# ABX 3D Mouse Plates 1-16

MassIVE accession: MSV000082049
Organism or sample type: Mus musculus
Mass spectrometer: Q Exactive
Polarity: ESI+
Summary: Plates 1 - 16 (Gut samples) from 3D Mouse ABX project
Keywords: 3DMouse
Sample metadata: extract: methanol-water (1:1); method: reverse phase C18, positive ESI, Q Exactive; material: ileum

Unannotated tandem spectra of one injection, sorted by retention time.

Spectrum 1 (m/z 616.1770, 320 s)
> 86.097 (1)
> 498.150 (13)
> 499.155 (2)
> 543.149 (1)
> 557.164 (47)
> 558.167 (7)
> 616.178 (100)

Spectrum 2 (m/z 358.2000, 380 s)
> 51.940 (4)
> 59.050 (4)
> 69.070 (7)
> 70.935 (5)
> 317.178 (40)
> 335.189 (100)
> 353.203 (10)

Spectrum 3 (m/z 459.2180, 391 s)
> 114.936 (4)
> 136.931 (8)
> 154.941 (36)
> 172.952 (100)
> 190.963 (27)
> 210.968 (4)
> 228.978 (5)
> 441.207 (31)
> 459.217 (88)

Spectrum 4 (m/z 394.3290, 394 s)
> 105.959 (2)
> 311.094 (2)
> 335.168 (8)
> 353.177 (6)
> 394.330 (100)

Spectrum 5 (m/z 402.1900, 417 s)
> 54.922 (3)
> 73.085 (3)
> 79.011 (3)
> 80.989 (3)
> 81.070 (4)
> 239.073 (3)
> 326.132 (5)
> 328.149 (20)
> 329.157 (100)
> 330.158 (15)

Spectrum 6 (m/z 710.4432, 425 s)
> 55.935 (7)
> 67.055 (3)
> 69.070 (4)
> 72.937 (3)
> 81.070 (3)
> 83.086 (3)
> 86.097 (7)
> 90.948 (6)
> 95.086 (2)
> 129.972 (2)
> 151.977 (4)
> 238.066 (12)
> 252.081 (10)
> 256.074 (14)
> 269.084 (3)
> 270.091 (8)
> 304.111 (3)
> 306.126 (14)
> 307.136 (9)
> 308.143 (100)
> 309.150 (39)
> 311.258 (51)
> 312.261 (3)
> 326.153 (18)
> 327.162 (35)
> 349.172 (3)
> 382.180 (34)
> 383.187 (8)

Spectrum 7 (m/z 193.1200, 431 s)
> 53.902 (3)
> 58.066 (33)
> 70.942 (5)
> 81.070 (5)
> 100.024 (3)
> 107.049 (4)
> 107.960 (5)
> 111.969 (42)
> 129.979 (9)
> 133.065 (7)
> 135.044 (100)
> 152.081 (5)
> 175.148 (8)

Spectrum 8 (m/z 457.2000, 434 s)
> 55.935 (9)
> 72.937 (15)
> 90.948 (17)
> 113.000 (5)
> 134.990 (6)
> 138.984 (9)
> 144.959 (5)
> 149.005 (7)
> 150.984 (15)
> 165.000 (9)
> 165.971 (21)
> 166.979 (8)
> 169.026 (20)
> 175.021 (6)
> 179.015 (6)
> 183.982 (7)
> 189.037 (5)
> 192.995 (7)
> 200.030 (5)
> 213.020 (6)
> 228.060 (5)
> 265.069 (5)
> 321.278 (15)
> 381.150 (15)
> 382.171 (8)
> 383.167 (100)
> 384.171 (14)
> 457.205 (7)

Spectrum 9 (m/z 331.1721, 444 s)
> 67.055 (7)
> 68.943 (5)
> 73.916 (5)
> 81.070 (9)
> 95.086 (8)
> 121.101 (6)
> 227.105 (5)
> 329.156 (11)
> 331.173 (100)

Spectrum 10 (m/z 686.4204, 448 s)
> 64.892 (6)
> 127.926 (7)
> 151.002 (7)
> 155.937 (7)
> 249.889 (6)
> 262.073 (8)
> 332.151 (13)
> 333.149 (6)
> 334.162 (14)
> 335.167 (100)
> 336.171 (9)
> 436.805 (8)

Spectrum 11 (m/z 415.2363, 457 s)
> 131.002 (2)
> 149.012 (5)
> 295.193 (19)
> 313.205 (100)
> 314.208 (5)
> 331.215 (48)
> 332.218 (5)
> 336.220 (6)
> 369.233 (9)
> 387.242 (2)
> 415.236 (6)

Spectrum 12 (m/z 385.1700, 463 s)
> 131.000 (17)
> 140.984 (29)
> 143.000 (20)
> 155.000 (24)
> 157.016 (16)
> 167.000 (18)
> 169.016 (25)
> 170.995 (23)
> 174.990 (41)
> 177.021 (13)
> 181.016 (14)
> 183.032 (13)
> 185.011 (20)
> 186.990 (17)
> 189.006 (100)
> 190.999 (14)
> 191.036 (12)
> 197.011 (14)
> 199.027 (12)
> 201.005 (14)
> 203.021 (19)
> 205.015 (17)
> 209.011 (20)
> 211.026 (27)
> 215.020 (22)
> 223.026 (19)
> 237.042 (14)
> 385.168 (74)

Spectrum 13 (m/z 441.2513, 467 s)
> 321.210 (46)
> 321.244 (2)
> 322.212 (2)
> 339.221 (100)
> 340.224 (10)
> 357.233 (3)
> 362.237 (3)
> 395.248 (9)

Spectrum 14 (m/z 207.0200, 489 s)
> 115.964 (100)
> 116.972 (5)
> 133.975 (37)
> 156.991 (5)
> 165.991 (6)
> 184.002 (11)

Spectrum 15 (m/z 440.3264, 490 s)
> 113.000 (7)
> 158.034 (22)
> 305.282 (7)
> 339.221 (23)
> 440.327 (100)

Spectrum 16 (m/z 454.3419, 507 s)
> 67.935 (3)
> 111.924 (3)
> 115.964 (4)
> 172.049 (16)
> 305.282 (5)
> 454.342 (100)

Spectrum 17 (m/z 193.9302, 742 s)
> 58.066 (22)
> 72.938 (2)
> 113.964 (4)
> 131.974 (2)
> 135.044 (65)
> 141.970 (4)
> 142.979 (3)
> 164.984 (7)
> 169.948 (2)
> 170.914 (31)
> 170.973 (9)
> 188.925 (100)
> 193.930 (50)
